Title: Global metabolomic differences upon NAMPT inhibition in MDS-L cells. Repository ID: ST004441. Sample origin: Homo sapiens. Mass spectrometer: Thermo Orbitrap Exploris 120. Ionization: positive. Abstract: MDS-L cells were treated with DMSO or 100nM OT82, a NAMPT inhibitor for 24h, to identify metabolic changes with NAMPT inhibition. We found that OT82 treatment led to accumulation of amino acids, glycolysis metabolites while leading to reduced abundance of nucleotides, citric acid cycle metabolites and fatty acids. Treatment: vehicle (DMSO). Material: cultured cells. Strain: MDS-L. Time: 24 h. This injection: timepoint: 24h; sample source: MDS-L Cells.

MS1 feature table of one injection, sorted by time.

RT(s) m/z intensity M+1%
201 176.106 4.9e4 -
201 122.071 4.3e4 -
201 167.129 4.3e4 -
201 155.129 4.1e4 -
201 149.082 3.9e4 -
201 167.093 3.4e4 -
201 202.109 3.3e4 -
201 125.090 3.2e4 -
201 151.098 3.1e4 -
203 698.500 6.0e4 48
203 111.020 1.3e5 -
203 675.424 3.2e4 54
203 179.093 6.0e4 -
203 161.082 4.5e4 -
203 202.109 3.6e4 -
204 110.521 3.4e4 -
204 155.129 4.3e4 -
205 99.055 4.0e5 -
205 83.061 3.0e5 -
205 163.098 1.4e5 -
205 111.092 9.2e4 -
205 153.113 6.1e4 -
206 111.092 9.8e4 -
207 99.055 4.1e5 -
207 83.061 2.9e5 -
207 107.061 6.7e4 -
207 95.061 5.7e4 -
207 122.071 4.7e4 -
208 638.338 3.8e5 36
208 621.311 2.2e5 40
208 684.319 1.6e5 39
208 694.400 8.7e4 37
208 711.280 4.1e4 34
208 110.522 3.4e4 -
208 659.267 8.0e4 37
208 664.353 3.1e4 46
208 99.055 4.6e5 -
208 87.092 2.5e5 -
208 128.118 2.3e5 -
208 123.079 1.7e5 -
208 111.092 1.2e5 -
208 97.076 1.1e5 -
208 113.108 9.2e4 -
208 98.071 8.7e4 -
208 110.071 8.1e4 -
208 136.087 7.9e4 -
208 96.068 5.2e4 -
208 149.082 4.5e4 -
208 110.522 3.6e4 -
210 83.061 3.6e5 -
210 123.079 2.4e5 -
210 110.071 9.9e4 -
210 176.106 5.2e4 -
210 726.531 4.4e4 46
210 148.087 3.3e4 -
210 161.082 3.1e4 -
212 110.522 4.2e4 -
212 123.079 3.2e5 -
212 128.118 2.7e5 -
212 87.092 2.6e5 -
212 140.082 1.9e5 -
212 126.103 1.6e5 -
212 97.076 1.5e5 -
212 163.098 1.4e5 8
212 111.092 1.4e5 -
212 98.071 1.2e5 -
212 112.087 1.2e5 -
212 110.071 1.2e5 -
212 113.107 8.5e4 -
212 95.061 7.4e4 -
212 153.113 7.4e4 -
212 122.071 7.3e4 -
212 107.061 6.3e4 -
212 167.129 5.7e4 -
212 108.068 5.6e4 -
212 149.082 5.2e4 -
212 114.103 4.6e4 -
212 82.053 4.6e4 -
212 176.106 4.4e4 -
212 101.035 4.3e4 -
212 131.082 3.9e4 -
212 129.066 3.6e4 -
212 121.064 3.6e4 -
212 101.108 3.6e4 -
212 140.118 3.4e4 -
212 125.107 3.2e4 -
212 109.076 3.1e4 -
212 152.118 3.0e4 -
213 151.098 4.1e4 -
213 154.134 3.5e4 -
213 135.079 3.3e4 -
213 70.065 3.3e4 -
213 121.966 1.6e5 -
213 103.956 9.5e4 -
214 521.136 2.8e4 -
215 121.966 1.6e5 -
215 557.095 1.7e5 -
215 519.139 1.0e5 -
215 560.502 5.4e4 40
216 566.194 4.7e5 35
216 559.092 6.0e4 38
216 614.179 3.6e4 -
216 558.095 8.1e4 -
217 121.966 1.7e5 -
217 568.191 4.8e4 45
217 299.062 3.0e4 -
217 545.115 4.5e4 -
217 111.020 1.0e5 -
217 639.216 8.1e4 -
217 110.522 4.7e4 -
218 87.092 4.9e5 -
218 128.118 3.9e5 -
218 123.079 3.0e5 -
218 163.098 2.3e5 -
218 126.103 2.2e5 -
218 111.092 2.1e5 -
218 97.076 1.8e5 -
218 112.087 1.5e5 -
218 110.071 1.4e5 -
218 153.113 1.4e5 -
218 107.061 1.1e5 -
218 179.093 1.0e5 -
218 113.108 1.0e5 -
218 95.061 1.0e5 -
218 155.129 1.0e5 -
218 70.065 9.9e4 -
218 96.068 9.4e4 -
218 122.071 9.1e4 -
218 169.145 7.9e4 -
218 176.106 7.8e4 -
218 167.129 7.7e4 -
218 138.103 7.3e4 -
218 151.098 7.0e4 -
218 125.071 6.7e4 -
218 149.082 6.6e4 -
218 101.108 6.1e4 -
218 125.107 6.1e4 -
218 136.087 6.0e4 -
218 202.109 6.0e4 -
218 140.118 5.8e4 -
218 82.053 5.7e4 -
218 101.035 5.6e4 -
218 114.103 5.6e4 -
218 160.074 5.3e4 -
218 520.139 5.3e4 -
218 152.118 5.2e4 -
218 108.068 5.0e4 -
218 194.140 5.0e4 -
218 174.090 4.7e4 -
218 109.076 4.6e4 -
218 179.129 4.3e4 -
218 148.087 4.2e4 -
218 121.064 3.9e4 -
218 131.082 3.9e4 -
218 120.056 3.8e4 -
218 96.056 3.7e4 -
218 74.060 3.7e4 -
218 142.134 3.5e4 -
218 150.103 3.5e4 -
218 119.086 3.4e4 -
218 196.156 3.4e4 -
218 129.066 3.2e4 -
218 177.113 3.0e4 -
218 192.124 2.8e4 -
218 541.160 8.8e4 -
218 161.082 6.3e4 -
218 167.093 4.6e4 -
218 175.098 3.0e4 -
218 781.188 9.3e4 -
219 782.189 6.1e4 67
219 612.181 2.2e5 45
219 640.213 4.7e4 -
219 105.954 4.5e4 -
220 638.216 1.6e5 -
220 99.055 4.6e5 -
220 83.061 4.0e5 -
220 111.092 1.0e5 -
220 110.522 4.3e4 -
221 80.037 2.1e5 -
222 126.103 2.4e5 -
222 111.092 2.1e5 -
222 97.076 2.0e5 -
222 112.087 1.9e5 -
222 113.107 1.7e5 -
222 110.071 1.6e5 -
222 153.113 1.4e5 -
222 99.092 1.0e5 -
222 167.129 9.1e4 -
222 122.071 8.2e4 -
222 125.107 7.7e4 -
222 138.103 7.6e4 -
222 140.118 7.6e4 -
222 96.068 7.5e4 -
222 101.035 7.0e4 -
222 151.098 5.9e4 -
222 114.103 5.9e4 -
222 70.065 5.7e4 -
222 109.076 4.0e4 -
222 202.109 3.7e4 -
222 142.134 3.7e4 -
222 131.082 3.2e4 -
222 82.053 3.2e4 -
222 166.134 3.1e4 -
222 150.103 3.0e4 -
223 123.079 2.1e5 -
223 107.061 9.2e4 -
223 95.061 7.5e4 -
223 708.512 1.4e5 50
224 685.436 6.6e4 59
224 120.056 2.9e4 -
225 83.061 4.7e5 -
225 87.092 4.1e5 -
225 128.118 3.9e5 -
225 111.092 1.7e5 -
225 140.082 1.6e5 -
225 155.129 7.2e4 -
225 108.068 6.7e4 -
225 169.145 4.4e4 -
225 154.134 4.3e4 -
225 129.066 3.3e4 -
225 436.342 1.2e5 34
225 311.929 4.7e4 -
225 270.978 4.2e4 -
225 481.254 3.7e4 -
225 175.954 3.0e4 -
225 326.877 1.5e5 -
225 243.942 1.5e5 -
225 530.839 1.1e5 -
225 462.852 9.2e4 -
225 454.293 9.0e4 30
225 447.904 8.6e4 -
225 379.917 7.8e4 -
225 141.102 7.1e4 -
225 107.967 7.1e4 -
225 583.879 5.7e4 -
225 515.892 5.3e4 -
225 229.141 4.9e4 -
225 651.867 3.1e4 -
225 734.802 3.0e4 -
226 803.544 2.3e5 73
226 217.105 1.8e5 -
226 320.864 1.6e5 -
226 252.876 1.6e5 -
226 162.907 1.6e5 -
226 184.889 1.5e5 -
226 388.851 1.5e5 -
226 456.839 1.3e5 -
226 261.131 1.1e5 -
226 598.827 5.7e4 -
226 305.157 5.6e4 -
226 298.882 4.2e4 -
226 383.204 4.0e4 -
226 286.907 2.9e4 -
226 472.902 3.7e5 10
226 393.298 1.4e5 31
226 524.826 1.2e5 -
226 592.814 1.1e5 -
226 660.801 7.7e4 -
226 354.895 7.6e4 -
226 105.043 7.6e4 -
226 728.789 6.3e4 -
226 839.341 6.3e4 155
226 666.814 5.4e4 -
226 788.521 4.5e4 -
226 830.568 4.4e4 -
226 796.776 4.2e4 -
226 864.763 3.6e4 -
226 774.542 3.5e4 -
226 181.145 3.1e4 -
226 216.923 4.6e5 -
226 420.885 3.1e5 -
226 488.873 2.5e5 -
226 352.898 2.3e5 -
226 556.860 2.0e5 -
226 744.852 1.7e5 -
226 624.848 1.6e5 -
226 676.865 1.4e5 -
226 218.920 1.4e5 -
226 692.835 1.2e5 -
226 422.882 9.9e4 -
226 828.810 8.2e4 -
226 490.869 7.9e4 -
226 284.910 7.1e4 -
226 825.839 6.6e4 -
226 558.857 6.5e4 -
226 832.584 6.4e4 -
226 768.590 5.9e4 -
226 859.833 5.8e4 -
226 896.798 5.7e4 -
226 867.818 4.9e4 -
226 694.832 3.9e4 -
226 757.851 3.8e4 -
226 250.178 3.8e4 -
226 769.556 3.8e4 -
226 598.848 3.2e4 -
226 349.183 3.0e4 -
227 906.826 4.7e5 -
227 782.569 4.0e5 -
227 413.885 2.5e5 -
227 101.071 2.2e5 -
227 88.112 2.0e5 -
227 481.873 1.9e5 -
227 804.845 1.8e5 14
227 69.045 1.7e5 -
227 940.820 1.4e5 -
227 549.860 1.3e5 -
227 736.858 1.3e5 -
227 136.062 1.2e5 -
227 780.552 1.2e5 -
227 760.823 1.1e5 -
227 86.097 8.7e4 -
227 880.827 8.3e4 -
227 893.826 6.8e4 -
227 850.555 6.7e4 68
227 805.347 6.4e4 -
227 948.814 6.4e4 -
227 149.023 5.6e4 -
227 626.844 5.0e4 -
227 771.353 4.7e4 -
227 941.321 4.6e4 -
227 873.334 4.6e4 -
227 846.832 3.3e4 -
227 876.570 2.8e4 -
227 194.118 3.9e5 -
227 330.204 3.4e5 -
227 725.557 3.1e5 45
227 289.177 2.9e5 -
227 103.956 2.8e5 -
227 172.094 2.7e5 -
227 248.164 2.6e5 -
227 754.536 2.4e5 -
227 345.898 2.2e5 -
227 158.154 1.9e5 -
227 206.140 1.9e5 -
227 242.925 1.8e5 -
227 317.903 1.7e5 -
227 249.915 1.7e5 -
227 143.154 1.7e5 -
227 277.910 1.6e5 -
227 222.954 1.5e5 -
227 809.588 1.0e5 -
227 343.212 9.8e4 -
227 106.086 8.0e4 -
227 746.571 7.1e4 -
227 706.539 7.0e4 -
227 766.575 6.9e4 -
227 115.123 6.6e4 -
227 258.146 6.0e4 -
227 365.194 5.0e4 -
227 178.123 4.8e4 -
227 752.559 4.6e4 -
227 767.542 4.5e4 -
227 304.894 4.7e5 -
227 214.228 4.3e5 -
227 165.113 3.9e5 -
227 350.115 3.8e5 -
227 123.964 3.5e5 -
227 312.193 3.2e5 -
227 353.220 2.8e5 -
227 372.882 2.4e5 -
227 221.994 1.7e5 -
227 105.954 1.6e5 -
227 288.193 1.5e5 -
227 118.086 5.1e5 -
227 357.877 2.7e5 -
228 94.547 5.1e5 -
228 354.932 4.9e5 -
228 182.022 4.8e5 -
228 309.900 4.5e5 -
228 114.558 4.3e5 -
228 309.895 4.2e5 -
228 224.989 4.1e5 -
228 102.553 4.1e5 -
228 118.028 4.0e5 -
228 336.908 4.0e5 -
228 315.929 3.9e5 -
228 114.526 3.8e5 -
228 311.896 3.8e5 -
228 93.503 3.6e5 -
228 210.013 3.6e5 -
228 255.939 3.6e5 -
228 306.917 3.5e5 -
228 169.984 3.4e5 -
228 119.957 3.3e5 -
228 285.894 3.3e5 -
228 70.991 3.0e5 -
228 304.917 2.9e5 -
228 127.968 2.9e5 -
228 128.019 2.9e5 -
228 83.037 2.7e5 -
228 147.952 2.5e5 -
228 116.962 2.4e5 -
228 116.972 2.2e5 -
228 264.132 2.1e5 -
228 407.825 2.1e5 -
228 162.967 2.0e5 -
228 164.984 1.7e5 -
228 174.957 1.6e5 -
228 184.485 4.8e5 -
228 286.892 4.8e5 -
